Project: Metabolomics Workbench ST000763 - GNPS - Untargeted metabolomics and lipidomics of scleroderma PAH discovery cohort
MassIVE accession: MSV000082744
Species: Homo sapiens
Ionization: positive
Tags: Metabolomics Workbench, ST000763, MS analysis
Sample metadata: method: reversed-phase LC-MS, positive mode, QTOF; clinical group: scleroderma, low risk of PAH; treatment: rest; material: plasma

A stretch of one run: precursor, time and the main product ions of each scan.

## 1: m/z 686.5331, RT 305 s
184.0731 = 0.34
474.4696 = 0.04
492.4775 = 0.05
514.4595 = 0.20
638.4520 = 0.38
656.9902 = 0.05
675.5447 = 1.00
686.5281 = 0.48

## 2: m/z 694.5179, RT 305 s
86.0996 = 0.01
184.0767 = 0.01
280.2659 = 0.02
346.0120 = 0.01
357.2552 = 0.01
418.2124 = 0.01
448.7892 = 0.02
474.4714 = 0.10
492.4786 = 0.09
579.5349 = 0.13
602.9897 = 0.01
654.4186 = 0.04
664.9781 = 0.09
694.5171 = 1.00

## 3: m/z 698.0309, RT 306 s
514.4587 = 0.71
515.4631 = 0.19
638.4509 = 1.00
639.4547 = 0.35
698.0300 = 0.15

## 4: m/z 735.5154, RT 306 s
184.0725 = 0.24
185.0763 = 0.06
186.0778 = 0.04
514.4604 = 0.05
617.1738 = 0.03
638.4539 = 0.09
675.9641 = 0.04
676.5491 = 0.17
677.5489 = 1.00
697.5275 = 0.17
705.5116 = 0.08
735.5174 = 0.24

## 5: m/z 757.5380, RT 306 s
514.4629 = 0.09
638.4476 = 0.19
697.5261 = 1.00
698.4517 = 0.05
699.5395 = 0.04
705.5030 = 0.04
757.5341 = 0.57

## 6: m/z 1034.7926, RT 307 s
514.4589 = 0.04
638.4548 = 0.17
697.5263 = 1.00
1034.7952 = 0.56

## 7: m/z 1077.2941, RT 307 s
638.4428 = 0.12
638.4750 = 0.07
639.4421 = 0.05
697.5259 = 1.00
698.5203 = 0.18
1077.2816 = 0.72

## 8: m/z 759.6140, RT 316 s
184.0728 = 0.25
701.5587 = 1.00
759.6055 = 0.20

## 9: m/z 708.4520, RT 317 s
88.1127 = 0.08
525.5051 = 0.03
621.3480 = 0.47
649.5004 = 0.07
708.4482 = 1.00

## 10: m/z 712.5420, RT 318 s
59.0625 = 0.16
119.0853 = 0.03
184.0734 = 0.35
500.4866 = 0.04
518.5029 = 0.03
540.4756 = 0.22
653.4498 = 0.06
653.4763 = 0.04
664.4690 = 0.33
700.5008 = 0.03
701.5605 = 1.00
702.5619 = 0.03

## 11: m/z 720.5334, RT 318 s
621.3478 = 1.00
720.5309 = 0.14

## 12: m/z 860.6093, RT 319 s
262.2519 = 0.16
264.2661 = 0.02
500.4814 = 0.08
518.4941 = 0.65
536.5050 = 0.10
680.5516 = 0.03
800.5332 = 0.05
802.5285 = 0.04
842.5938 = 0.74
860.6006 = 1.00

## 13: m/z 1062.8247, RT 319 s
184.0715 = 0.06
540.4846 = 0.05
557.5407 = 0.03
664.4620 = 0.14
664.5021 = 0.03
665.4628 = 0.06
699.5406 = 0.04
700.5540 = 0.03
701.5594 = 0.42
723.5430 = 0.75
724.5339 = 0.19
724.5626 = 0.04
725.5726 = 0.04
1004.6439 = 0.06
1042.0408 = 0.03
1045.7163 = 0.03
1062.8193 = 1.00

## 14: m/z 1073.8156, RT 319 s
540.4720 = 0.04
664.4714 = 0.14
723.5425 = 1.00
724.5483 = 0.04
1073.8214 = 0.71

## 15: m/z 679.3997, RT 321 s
59.0627 = 0.36
184.0725 = 1.00
185.0744 = 0.31
186.0779 = 0.11
619.1797 = 0.05
621.3346 = 0.06

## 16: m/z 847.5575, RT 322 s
163.1120 = 0.01
184.0734 = 0.02
194.1206 = 0.01
205.1575 = 0.01
219.1732 = 0.07
334.1773 = 0.02
442.1928 = 0.01
549.4980 = 0.01
552.3433 = 0.13
574.2466 = 0.02
606.2864 = 0.02
612.3734 = 0.02
630.3244 = 0.01
718.3977 = 0.01
723.5272 = 0.01
723.5558 = 0.03
765.4908 = 0.01
770.4712 = 0.01
770.5106 = 0.11
774.4731 = 0.03
785.4850 = 0.01
787.5142 = 0.09
788.4998 = 0.02
789.6049 = 0.01
798.5022 = 0.01
803.5466 = 0.02
830.5329 = 0.11
847.5537 = 1.00

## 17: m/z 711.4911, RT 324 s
528.4759 = 0.61
652.4694 = 1.00

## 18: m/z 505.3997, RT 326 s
59.0632 = 0.42
101.1183 = 0.01
392.2339 = 0.06
405.2272 = 0.02
422.2507 = 0.02
445.3516 = 0.06
505.4026 = 1.00

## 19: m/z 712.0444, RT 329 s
528.4748 = 0.69
529.4771 = 0.14
652.4653 = 1.00
653.4699 = 0.31
712.0370 = 0.17

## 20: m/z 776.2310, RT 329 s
146.9837 = 0.04
184.0728 = 0.34
185.0753 = 0.07
223.0630 = 0.06
267.0001 = 0.07
281.0513 = 0.16
297.0874 = 0.08
341.0174 = 0.11
355.0705 = 0.33
371.1013 = 0.37
429.0929 = 0.19
445.1214 = 0.23
503.1053 = 0.15
519.1237 = 0.05
571.4753 = 0.04
593.4578 = 0.25
616.1758 = 0.07
617.1600 = 0.04
617.1829 = 0.12
689.5505 = 0.06
717.4489 = 0.11
717.4710 = 0.06
741.1838 = 0.10
741.2194 = 0.05
746.0037 = 0.04
749.5626 = 0.08
754.5498 = 0.03
776.2330 = 1.00

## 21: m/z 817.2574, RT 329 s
59.0613 = 0.06
59.0701 = 0.02
179.1061 = 0.19
184.0718 = 0.17
219.1734 = 0.65
220.1799 = 0.08
233.1957 = 0.06
318.1792 = 0.05
346.1736 = 0.14
426.1499 = 0.06
444.2318 = 0.04
470.2402 = 0.06
582.3597 = 0.13
688.3824 = 0.02
711.5389 = 0.10
754.5398 = 0.05
758.4587 = 0.15
758.5540 = 0.10
759.5689 = 0.30
759.6000 = 0.05
765.0147 = 0.13
786.0328 = 0.10
800.4957 = 0.16
800.5283 = 0.34
817.2650 = 1.00

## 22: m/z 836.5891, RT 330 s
184.0731 = 0.14
651.5418 = 0.04
778.5381 = 1.00
836.5869 = 0.38

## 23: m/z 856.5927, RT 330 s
59.0627 = 0.03
184.0739 = 0.06
673.4503 = 0.01
713.5082 = 0.02
755.5298 = 0.04
796.5148 = 0.07
796.5544 = 0.02
798.5612 = 0.46
826.5206 = 0.02
856.5857 = 1.00

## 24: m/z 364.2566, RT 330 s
88.1156 = 0.05
100.1109 = 0.06
118.9160 = 0.01
162.9464 = 0.31
222.0155 = 0.09
238.1566 = 0.02
246.1277 = 0.08
250.2536 = 0.15
281.1526 = 0.23
281.1769 = 0.03
281.2012 = 0.08
322.1848 = 0.07
347.2065 = 0.07
355.2497 = 0.41
364.2583 = 1.00

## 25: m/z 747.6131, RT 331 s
184.0734 = 0.50
689.5588 = 0.93
729.5803 = 0.05
747.6022 = 1.00

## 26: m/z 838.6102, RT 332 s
184.0745 = 0.09
753.5197 = 0.11
780.5518 = 1.00
838.6028 = 0.27

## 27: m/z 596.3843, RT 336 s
104.1046 = 0.03
282.2715 = 0.03
327.0739 = 0.09
383.1345 = 0.13
439.2028 = 0.30
489.0646 = 0.02
495.2690 = 0.24
495.2918 = 0.01
551.3163 = 0.16
551.3358 = 0.19
596.3862 = 1.00

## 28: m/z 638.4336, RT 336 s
88.0784 = 0.03
88.1134 = 0.15
215.1420 = 0.03
223.0530 = 0.03
271.2035 = 0.05
279.1116 = 0.03
335.1773 = 0.06
453.1215 = 0.04
509.1852 = 0.13
509.2131 = 0.03
551.3311 = 0.03
565.2474 = 0.16
621.3095 = 0.80
638.4292 = 1.00

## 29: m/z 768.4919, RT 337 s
162.9557 = 0.09
184.0717 = 0.95
585.4193 = 0.14
709.4197 = 1.00
766.1034 = 0.10

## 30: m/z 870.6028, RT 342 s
184.0732 = 0.12
810.4816 = 0.01
811.4618 = 0.01
870.6003 = 1.00

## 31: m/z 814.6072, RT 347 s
184.0731 = 0.13
756.5534 = 1.00
814.6024 = 0.20

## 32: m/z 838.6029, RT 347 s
184.0733 = 0.13
780.5531 = 1.00
838.6035 = 0.21

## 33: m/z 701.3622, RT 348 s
184.0730 = 1.00
265.2726 = 0.05
503.4874 = 0.05

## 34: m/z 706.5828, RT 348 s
184.0731 = 0.29
185.0765 = 0.14
186.0775 = 0.11
187.0808 = 0.02
688.5768 = 0.02
706.5847 = 1.00

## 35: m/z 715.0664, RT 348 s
184.0727 = 0.49
185.0779 = 0.05
502.5027 = 0.04
521.5081 = 0.06
542.4930 = 0.28
543.5012 = 0.19
573.4842 = 0.03
666.4843 = 0.34
666.5204 = 0.05
667.4923 = 0.25
685.5769 = 0.06
703.5731 = 1.00
704.5767 = 0.71
715.0636 = 0.53

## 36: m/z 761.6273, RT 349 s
184.0729 = 0.27
703.5765 = 1.00
761.6219 = 0.19

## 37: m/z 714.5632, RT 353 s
184.0729 = 0.32
542.4920 = 0.12
573.4882 = 1.00
666.4844 = 0.20
703.5757 = 0.56

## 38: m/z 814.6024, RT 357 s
184.0730 = 0.16
341.3056 = 0.04
342.3085 = 0.04
627.5376 = 0.11
628.5371 = 0.16
629.5430 = 0.83
673.5154 = 0.05
756.5560 = 1.00

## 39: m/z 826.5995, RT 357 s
184.0739 = 0.11
502.3281 = 0.01
603.5381 = 0.01
627.5328 = 0.06
643.4697 = 0.01
739.4459 = 0.01
767.4782 = 0.01
768.5550 = 0.17
782.5687 = 0.02
796.5137 = 0.01
808.5933 = 0.01
826.5919 = 1.00

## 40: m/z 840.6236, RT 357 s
184.0733 = 0.13
782.5715 = 1.00
840.6160 = 0.24

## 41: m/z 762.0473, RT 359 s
184.0730 = 0.07
462.7888 = 0.01
478.3286 = 0.03
500.3062 = 0.02
502.3310 = 0.03
502.3506 = 0.02
502.5006 = 0.03
528.5131 = 0.01
531.3338 = 0.02
546.5269 = 0.02
568.5129 = 0.05
573.5049 = 0.01
599.4930 = 0.02
621.4998 = 0.02
621.9107 = 0.02
621.9492 = 0.02
633.9227 = 0.01
692.4942 = 0.03
692.5183 = 0.02
703.4567 = 0.01
703.5801 = 0.07
708.4668 = 0.04
725.5515 = 0.02
735.5963 = 0.02
744.5632 = 0.02
748.5720 = 0.03
751.5596 = 0.01
762.0460 = 1.00

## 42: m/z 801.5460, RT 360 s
184.0729 = 0.07
203.1446 = 0.01
219.1744 = 0.30
444.2104 = 0.01
502.3303 = 0.02
618.5233 = 0.01
742.5089 = 0.04
784.5286 = 0.05
801.5526 = 1.00

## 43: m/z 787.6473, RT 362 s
184.0728 = 0.35
727.5752 = 0.09
729.5910 = 1.00

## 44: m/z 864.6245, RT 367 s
184.0736 = 0.11
806.5716 = 1.00
864.6249 = 0.17

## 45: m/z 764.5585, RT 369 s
184.0728 = 0.06
579.5360 = 0.30
623.5042 = 1.00

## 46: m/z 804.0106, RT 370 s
184.0738 = 0.67
185.0772 = 0.07
489.2415 = 0.03
526.3247 = 0.05
579.5446 = 0.03
599.5069 = 0.06
621.4866 = 0.55
623.5193 = 0.04
745.4774 = 0.58
758.5779 = 0.39
782.5684 = 1.00
783.5714 = 0.91
784.5720 = 0.48

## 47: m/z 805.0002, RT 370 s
146.9815 = 0.04
184.0727 = 0.06
489.2349 = 0.03
599.5081 = 0.09
621.4882 = 1.00
622.4837 = 0.06
745.4802 = 0.78
746.4876 = 0.08
759.5771 = 0.04
782.5740 = 0.05
783.5791 = 0.06
784.5795 = 0.03

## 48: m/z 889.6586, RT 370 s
184.0728 = 0.09
629.5302 = 0.07
629.5521 = 0.08
629.5764 = 0.05
758.5612 = 0.25
760.5750 = 0.03
788.5717 = 0.05
806.5636 = 1.00

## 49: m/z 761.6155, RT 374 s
125.0000 = 0.04
184.0734 = 1.00
185.0765 = 0.50
186.0779 = 0.39
187.0804 = 0.06
759.1476 = 0.05

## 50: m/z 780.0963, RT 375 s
146.9821 = 0.06
184.0742 = 0.54
185.0760 = 0.06
575.5061 = 0.13
597.4863 = 0.55
721.4771 = 0.77
758.5718 = 0.71
759.5713 = 1.00
760.5778 = 0.57

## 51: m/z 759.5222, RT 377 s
86.0981 = 0.04
125.0000 = 0.10
184.0727 = 1.00
184.9610 = 0.05
185.0752 = 0.39
497.3428 = 0.04
757.1487 = 0.15
